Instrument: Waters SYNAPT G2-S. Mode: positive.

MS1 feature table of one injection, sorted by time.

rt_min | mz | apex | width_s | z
12.61 | 136.113 | 8.3e2 | 112 | -
12.61 | 271.189 | 7.2e2 | 68 | -
12.61 | 220.110 | 3.9e2 | 43 | -
12.61 | 152.083 | 3.6e2 | 107 | -
12.61 | 640.818 | 3.5e2 | 59 | -
12.61 | 258.136 | 3.5e2 | 36 | -
12.61 | 207.098 | 3.5e2 | 33 | -
12.61 | 295.153 | 3.0e2 | 40 | -
12.61 | 606.781 | 2.2e2 | 40 | -
12.61 | 187.143 | 2.0e2 | 36 | -
12.61 | 200.238 | 1.9e2 | 51 | -
12.67 | 179.064 | 1.4e3 | 253 | 1
12.67 | 175.133 | 7.1e2 | 119 | -
12.67 | 245.137 | 5.0e2 | 53 | -
12.67 | 305.157 | 3.5e2 | 96 | -
12.67 | 161.108 | 2.9e2 | 76 | -
12.67 | 178.097 | 2.7e2 | 52 | -
12.67 | 163.087 | 2.1e2 | 31 | -
12.67 | 832.244 | 2.0e2 | 28 | -
12.75 | 685.435 | 2.0e3 | 15 | -
12.75 | 354.285 | 7.8e2 | 91 | 1
12.75 | 393.297 | 5.7e2 | 44 | -
12.75 | 152.119 | 5.0e2 | 52 | -
12.75 | 273.131 | 3.2e2 | 31 | -
12.75 | 588.807 | 3.1e2 | 71 | -
12.75 | 221.115 | 2.5e2 | 44 | -
12.75 | 509.097 | 2.0e2 | 33 | -
12.75 | 279.193 | 1.9e2 | 43 | -
12.80 | 311.257 | 9.0e2 | 68 | -
12.80 | 373.118 | 7.6e2 | 20 | -
12.80 | 421.235 | 3.7e2 | 36 | -
12.80 | 291.157 | 3.5e2 | 36 | -
12.80 | 165.140 | 3.4e2 | 59 | -
12.80 | 204.125 | 2.9e2 | 33 | -
12.80 | 171.064 | 2.3e2 | 41 | -
12.80 | 140.083 | 2.1e2 | 20 | -
12.86 | 282.222 | 6.7e2 | 45 | -
12.86 | 165.103 | 4.2e2 | 36 | -
12.86 | 193.133 | 3.8e2 | 64 | -
12.86 | 150.091 | 3.6e2 | 80 | -
12.86 | 259.094 | 3.1e2 | 136 | -
12.86 | 489.195 | 3.1e2 | 43 | -
12.94 | 125.108 | 1.5e3 | 233 | -
12.94 | 201.074 | 1.3e3 | 244 | -
12.94 | 351.102 | 1.1e3 | 36 | -
12.94 | 137.108 | 8.6e2 | 236 | -
12.94 | 164.119 | 5.4e2 | 33 | -
12.94 | 139.099 | 5.1e2 | 68 | -
12.94 | 139.087 | 4.9e2 | 72 | -
12.94 | 180.114 | 4.2e2 | 224 | -
12.94 | 457.274 | 4.1e2 | 52 | -
12.94 | 148.113 | 3.1e2 | 28 | -
12.94 | 172.153 | 3.0e2 | 36 | -
12.94 | 122.072 | 3.0e2 | 76 | -
12.94 | 163.124 | 2.9e2 | 176 | -
12.94 | 259.153 | 2.9e2 | 36 | -
13.00 | 153.104 | 3.7e2 | 44 | -
13.00 | 166.109 | 3.3e2 | 196 | -
13.07 | 125.091 | 9.1e2 | 48 | -
13.07 | 289.126 | 7.2e2 | 28 | -
13.07 | 326.379 | 6.6e2 | 44 | -
13.07 | 139.915 | 6.2e2 | 43 | -
13.07 | 177.114 | 5.9e2 | 147 | -
13.07 | 107.061 | 4.4e2 | 23 | -
13.07 | 337.234 | 3.8e2 | 59 | -
13.07 | 479.847 | 3.1e2 | 31 | -
13.07 | 318.125 | 2.8e2 | 28 | -
13.07 | 156.081 | 2.5e2 | 104 | -
13.07 | 113.071 | 2.3e2 | 49 | -
13.13 | 187.095 | 6.3e2 | 107 | -
13.13 | 103.076 | 5.3e2 | 43 | -
13.13 | 114.894 | 4.2e2 | 81 | -
13.13 | 387.136 | 3.5e2 | 28 | -
13.21 | 248.871 | 1.7e3 | 20 | -
13.21 | 165.114 | 1.7e3 | 28 | -
13.21 | 216.923 | 1.6e3 | 25 | -
13.21 | 368.871 | 1.5e3 | 20 | -
13.21 | 776.794 | 1.4e3 | 15 | -
13.21 | 478.835 | 1.3e3 | 20 | -
13.21 | 326.887 | 1.2e3 | 20 | -
13.21 | 792.768 | 1.2e3 | 15 | -
13.21 | 234.894 | 1.0e3 | 35 | -
13.21 | 452.833 | 1.0e3 | 15 | -
13.21 | 682.799 | 9.8e2 | 20 | -
13.21 | 656.793 | 9.4e2 | 15 | -
13.21 | 112.897 | 8.6e2 | 48 | -
13.21 | 614.810 | 8.2e2 | 15 | -
13.21 | 384.844 | 8.2e2 | 20 | -
13.21 | 724.782 | 8.1e2 | 15 | -
13.21 | 370.869 | 7.7e2 | 20 | -
13.21 | 380.901 | 6.9e2 | 15 | -
13.21 | 422.881 | 6.7e2 | 15 | -
13.21 | 520.820 | 6.1e2 | 15 | -
13.21 | 684.207 | 5.7e2 | 43 | 1
13.21 | 123.942 | 5.6e2 | 43 | -
13.21 | 396.874 | 5.4e2 | 23 | -
13.21 | 150.129 | 5.1e2 | 28 | -
13.21 | 454.831 | 4.5e2 | 40 | -
13.21 | 289.155 | 4.1e2 | 84 | -
13.21 | 135.044 | 4.1e2 | 17 | -
13.21 | 672.764 | 4.1e2 | 17 | -
13.21 | 810.749 | 3.8e2 | 23 | -
13.21 | 312.259 | 3.4e2 | 84 | -
13.21 | 412.849 | 2.8e2 | 32 | -
13.27 | 666.822 | 2.1e3 | 12 | -
13.27 | 310.913 | 2.0e3 | 15 | -
13.27 | 213.111 | 1.9e3 | 244 | -
13.27 | 598.835 | 1.8e3 | 20 | -
13.27 | 436.859 | 1.7e3 | 15 | -
13.27 | 818.772 | 1.6e3 | 15 | 1
13.27 | 148.088 | 1.5e3 | 208 | -
13.27 | 146.981 | 1.5e3 | 24 | -
13.27 | 231.123 | 1.3e3 | 41 | -
13.27 | 640.821 | 1.2e3 | 15 | -
13.27 | 708.808 | 1.2e3 | 15 | -
13.27 | 274.873 | 1.1e3 | 15 | -
13.27 | 572.833 | 1.1e3 | 15 | -
13.27 | 504.845 | 9.4e2 | 20 | -
13.27 | 556.859 | 8.8e2 | 12 | -
13.27 | 259.915 | 8.8e2 | 23 | -
13.27 | 463.877 | 8.7e2 | 20 | -
13.27 | 190.913 | 7.8e2 | 28 | -
13.27 | 260.898 | 7.2e2 | 15 | -
13.27 | 178.123 | 6.5e2 | 20 | -
13.27 | 808.743 | 6.2e2 | 20 | -
13.27 | 107.967 | 6.1e2 | 41 | -
13.27 | 395.889 | 6.1e2 | 20 | -
13.27 | 124.923 | 5.9e2 | 15 | -
13.27 | 778.795 | 5.9e2 | 15 | -
13.27 | 488.871 | 5.5e2 | 32 | -
13.27 | 405.174 | 5.5e2 | 48 | -
13.27 | 836.750 | 5.3e2 | 20 | -
13.27 | 794.766 | 5.1e2 | 15 | -
13.27 | 379.916 | 4.6e2 | 15 | -
13.27 | 426.830 | 4.3e2 | 71 | -
13.27 | 336.837 | 2.7e2 | 15 | -
13.33 | 371.162 | 1.6e3 | 28 | -
13.33 | 189.114 | 1.4e3 | 28 | -
13.33 | 252.874 | 3.8e2 | 76 | -
13.33 | 134.097 | 3.0e2 | 43 | -
13.47 | 156.891 | 1.8e3 | 16 | -
13.47 | 133.064 | 1.5e3 | 20 | -
13.47 | 197.917 | 1.3e3 | 16 | -
13.47 | 127.957 | 9.2e2 | 12 | -
13.47 | 113.942 | 8.3e2 | 12 | -
13.47 | 109.960 | 6.4e2 | 20 | -
13.47 | 125.955 | 3.6e2 | 28 | -
13.55 | 241.885 | 1.3e3 | 20 | -
13.55 | 213.890 | 9.9e2 | 16 | -
13.55 | 225.911 | 5.4e2 | 16 | -
13.55 | 242.892 | 4.6e2 | 36 | -
13.55 | 273.856 | 3.9e2 | 20 | -
13.55 | 127.980 | 3.9e2 | 60 | -
13.55 | 129.935 | 2.6e2 | 24 | -
13.55 | 259.869 | 2.6e2 | 23 | -
13.60 | 139.964 | 4.6e2 | 36 | -
13.60 | 100.933 | 4.5e2 | 47 | -
13.60 | 347.814 | 3.3e2 | 41 | -
13.68 | 111.969 | 1.4e3 | 39 | -
13.68 | 115.980 | 5.8e2 | 31 | -
13.74 | 219.930 | 6.5e2 | 20 | -
13.74 | 145.930 | 3.8e2 | 43 | -
13.74 | 154.990 | 3.5e2 | 28 | -
13.74 | 412.757 | 2.7e2 | 39 | -
13.74 | 112.980 | 2.6e2 | 32 | -
13.74 | 137.947 | 2.4e2 | 24 | -
13.74 | 104.960 | 2.0e2 | 24 | -
13.80 | 258.886 | 1.0e3 | 23 | -
13.80 | 219.898 | 8.4e2 | 44 | -
13.80 | 303.885 | 8.4e2 | 20 | -
13.80 | 196.410 | 6.4e2 | 47 | -
13.80 | 192.921 | 5.6e2 | 43 | -
13.80 | 288.918 | 5.3e2 | 31 | -
13.80 | 392.815 | 5.3e2 | 36 | -
13.80 | 234.940 | 4.6e2 | 24 | -
13.80 | 102.014 | 4.5e2 | 64 | -
13.80 | 185.926 | 4.5e2 | 28 | -
13.80 | 185.893 | 4.3e2 | 43 | -
13.80 | 194.938 | 3.7e2 | 63 | -
13.80 | 228.889 | 3.5e2 | 51 | -
13.80 | 238.936 | 3.5e2 | 52 | -
13.80 | 295.837 | 3.4e2 | 60 | -
13.80 | 173.870 | 3.3e2 | 31 | -
13.80 | 189.946 | 3.0e2 | 41 | -
13.80 | 218.912 | 2.8e2 | 31 | -
13.80 | 179.992 | 2.5e2 | 44 | -
13.80 | 205.416 | 2.3e2 | 24 | -
13.80 | 342.184 | 2.2e2 | 55 | -
13.80 | 217.892 | 1.9e2 | 35 | -
13.80 | 355.803 | 1.7e2 | 67 | -
13.80 | 145.968 | 1.3e2 | 47 | -
13.87 | 172.978 | 1.9e3 | 47 | -
13.87 | 218.867 | 8.9e2 | 35 | -
13.87 | 172.863 | 8.5e2 | 32 | -
13.87 | 136.462 | 7.1e2 | 23 | -
13.87 | 217.860 | 6.7e2 | 39 | -
13.87 | 168.926 | 5.8e2 | 28 | -
13.87 | 240.392 | 5.1e2 | 23 | -
13.87 | 248.902 | 4.8e2 | 47 | -
13.87 | 280.866 | 4.5e2 | 15 | -
13.87 | 226.395 | 4.0e2 | 55 | -
13.87 | 234.944 | 3.9e2 | 43 | -
13.87 | 151.946 | 3.8e2 | 28 | -
13.87 | 171.420 | 3.8e2 | 20 | -
13.87 | 412.765 | 3.2e2 | 55 | -
13.87 | 251.910 | 3.0e2 | 39 | -
13.87 | 118.936 | 2.3e2 | 24 | -
13.87 | 297.836 | 2.2e2 | 47 | -
13.87 | 184.903 | 1.9e2 | 24 | -
13.87 | 158.004 | 1.8e2 | 23 | -
13.87 | 132.904 | 1.3e2 | 28 | -
13.93 | 262.858 | 1.9e3 | 43 | -
13.93 | 275.889 | 1.4e3 | 31 | -
13.93 | 234.862 | 1.2e3 | 31 | -
13.93 | 411.756 | 1.1e3 | 39 | -
13.93 | 135.993 | 1.1e3 | 36 | -
13.93 | 367.828 | 9.2e2 | 32 | 1
13.93 | 348.888 | 7.4e2 | 52 | -
13.93 | 168.917 | 5.3e2 | 35 | -
13.93 | 187.405 | 4.7e2 | 28 | -
13.93 | 278.342 | 4.3e2 | 28 | -
13.93 | 128.972 | 3.7e2 | 43 | -
13.93 | 246.862 | 3.3e2 | 52 | -
13.93 | 383.212 | 3.2e2 | 31 | -
13.93 | 183.930 | 3.1e2 | 60 | -
13.93 | 115.940 | 3.1e2 | 24 | -
13.93 | 264.344 | 2.8e2 | 24 | -
13.93 | 305.867 | 2.4e2 | 52 | -
13.93 | 116.928 | 2.2e2 | 32 | -
13.93 | 326.865 | 2.1e2 | 24 | -
13.93 | 297.874 | 2.1e2 | 32 | -
13.93 | 425.782 | 2.0e2 | 24 | -
13.93 | 440.826 | 1.8e2 | 36 | -
13.93 | 172.924 | 1.7e2 | 31 | -
13.93 | 235.877 | 1.7e2 | 35 | -
13.93 | 135.946 | 1.5e2 | 52 | -
13.93 | 171.943 | 1.3e2 | 31 | -
14.01 | 209.942 | 1.7e3 | 32 | -
14.01 | 210.938 | 4.3e2 | 47 | -
14.01 | 156.966 | 3.5e2 | 59 | -
14.01 | 180.426 | 3.4e2 | 28 | -
14.01 | 183.923 | 3.1e2 | 35 | -
14.01 | 336.860 | 2.9e2 | 32 | -
14.01 | 231.959 | 2.8e2 | 39 | -
14.01 | 229.883 | 2.8e2 | 47 | -
14.01 | 226.894 | 2.7e2 | 24 | -
14.01 | 157.963 | 2.6e2 | 24 | -
14.01 | 408.788 | 2.0e2 | 59 | -
14.07 | 193.931 | 6.1e2 | 39 | -
14.07 | 110.961 | 4.0e2 | 40 | -
14.07 | 322.889 | 2.9e2 | 49 | -
14.07 | 288.864 | 2.1e2 | 44 | -
14.07 | 201.927 | 1.6e2 | 28 | -
14.14 | 191.932 | 1.1e3 | 44 | -
14.14 | 251.901 | 5.9e2 | 47 | -
14.14 | 250.952 | 4.4e2 | 28 | -
14.14 | 220.927 | 2.8e2 | 52 | -
14.14 | 305.925 | 2.1e2 | 43 | -
14.14 | 219.935 | 2.0e2 | 36 | -
14.14 | 204.950 | 1.7e2 | 62 | -
14.20 | 111.970 | 5.6e2 | 23 | -
14.20 | 185.929 | 4.6e2 | 52 | -
14.20 | 127.973 | 2.9e2 | 55 | -
14.20 | 131.969 | 2.2e2 | 36 | -
14.20 | 464.744 | 2.1e2 | 40 | -
14.20 | 289.912 | 1.8e2 | 31 | -
14.20 | 447.173 | 1.8e2 | 28 | -
14.20 | 226.965 | 1.2e2 | 28 | -
14.26 | 348.884 | 3.6e2 | 44 | -
14.26 | 310.941 | 2.9e2 | 31 | -
14.26 | 194.947 | 2.5e2 | 44 | -
14.26 | 257.882 | 1.8e2 | 32 | -
14.34 | 312.840 | 2.5e2 | 36 | -
14.34 | 233.875 | 2.1e2 | 36 | -
14.34 | 252.904 | 2.1e2 | 28 | -
14.39 | 226.955 | 2.8e2 | 24 | -
14.39 | 386.837 | 2.7e2 | 28 | -
14.39 | 223.958 | 2.5e2 | 51 | -
14.39 | 110.976 | 1.7e2 | 28 | -
14.53 | 235.871 | 1.9e2 | 23 | -
14.60 | 105.964 | 1.5e2 | 28 | -
14.60 | 211.936 | 1.5e2 | 20 | -
14.60 | 184.941 | 1.4e2 | 36 | -
